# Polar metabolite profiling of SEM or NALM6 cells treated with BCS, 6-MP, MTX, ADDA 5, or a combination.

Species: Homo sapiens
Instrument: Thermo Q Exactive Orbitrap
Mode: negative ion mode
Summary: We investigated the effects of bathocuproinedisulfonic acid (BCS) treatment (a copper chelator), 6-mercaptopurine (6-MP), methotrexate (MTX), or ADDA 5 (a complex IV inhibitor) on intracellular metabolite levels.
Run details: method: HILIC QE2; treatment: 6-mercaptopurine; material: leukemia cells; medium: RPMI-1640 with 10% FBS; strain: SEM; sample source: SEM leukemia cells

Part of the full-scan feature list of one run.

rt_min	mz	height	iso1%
6.20	80.965	7.0e5	-
6.20	203.083	6.8e5	-
6.20	257.869	6.2e5	-
6.20	154.997	4.6e5	-
6.20	141.021	4.1e5	-
6.20	381.990	3.8e5	-
6.20	154.982	3.3e5	-
6.20	110.026	2.9e5	-
6.20	233.977	2.5e5	-
6.22	372.026	2.1e5	-
6.22	153.994	1.2e6	-
6.22	108.004	7.8e5	-
6.22	814.921	5.5e5	-
6.22	197.997	3.0e5	-
6.22	168.014	2.9e5	-
6.22	425.003	2.7e5	-
6.22	259.046	2.3e5	-
6.22	263.991	1.9e5	-
6.22	259.998	1.5e5	-
6.24	257.876	2.9e5	-
6.24	306.848	1.7e5	-
6.24	395.172	1.1e6	18
6.24	212.057	6.3e5	-
6.24	152.986	5.7e5	-
6.24	306.971	5.5e5	-
6.24	277.944	3.5e5	-
6.24	306.962	3.3e5	-
6.24	73.029	3.1e5	-
6.24	394.883	2.7e5	-
6.24	278.013	2.6e5	-
6.24	233.155	2.5e5	-
6.24	319.003	2.5e5	-
6.24	289.038	1.8e5	-
6.27	436.046	1.0e6	26
6.27	392.037	9.0e5	35
6.27	213.982	4.2e5	-
6.27	395.995	3.5e5	-
6.27	581.000	1.9e5	-
6.29	394.751	6.9e5	-
6.29	353.008	3.3e5	-
6.29	106.997	8.7e5	-
6.29	87.997	4.1e5	-
6.29	605.004	2.8e5	-
6.29	245.040	2.3e5	-
6.29	245.972	2.2e5	-
6.31	390.037	1.8e6	-
6.32	409.044	2.1e6	-
6.32	192.024	1.2e6	-
6.32	174.013	9.6e5	-
6.32	154.059	7.8e5	-
6.32	148.045	3.2e5	-
6.32	277.019	3.0e5	-
6.32	201.089	2.6e5	-
6.32	154.048	2.6e5	-
6.32	261.974	2.5e5	-
6.34	396.179	1.8e5	-
6.34	87.009	2.1e6	-
6.34	812.923	1.8e6	-
6.34	760.968	1.7e6	-
6.34	175.026	1.4e6	-
6.34	208.987	8.7e5	-
6.34	625.951	7.4e5	-
6.34	364.052	7.0e5	-
6.34	115.005	6.8e5	-
6.34	394.764	5.7e5	-
6.34	245.030	5.5e5	-
6.34	258.978	4.6e5	-
6.34	121.031	4.2e5	-
6.34	199.019	2.5e5	-
6.34	228.019	2.1e5	-
6.34	88.988	1.9e5	-
6.36	410.046	3.3e5	-
6.36	306.840	2.0e5	-
6.37	71.014	1.8e6	-
6.37	226.997	1.6e6	-
6.37	124.990	1.4e6	-
6.37	383.047	1.3e6	-
6.37	365.037	8.2e5	-
6.37	228.994	6.1e5	-
6.37	275.041	4.5e5	-
6.37	118.016	4.2e5	-
6.37	100.012	3.8e5	-
6.37	288.918	2.9e5	-
6.37	288.975	2.8e5	-
6.37	443.095	2.0e5	-
6.37	194.992	1.6e5	-
6.37	426.954	1.5e5	-
6.38	584.977	2.6e5	-
6.39	537.009	1.3e6	-
6.39	94.981	7.4e5	-
6.39	152.986	4.5e5	-
6.39	247.011	3.4e5	-
6.39	394.915	3.1e5	-
6.39	171.030	2.5e5	-
6.39	171.016	2.4e5	-
6.39	407.028	2.3e5	-
6.39	217.016	2.1e5	-
6.39	317.052	1.9e5	-
6.39	287.005	1.5e5	-
6.41	382.982	2.9e5	-
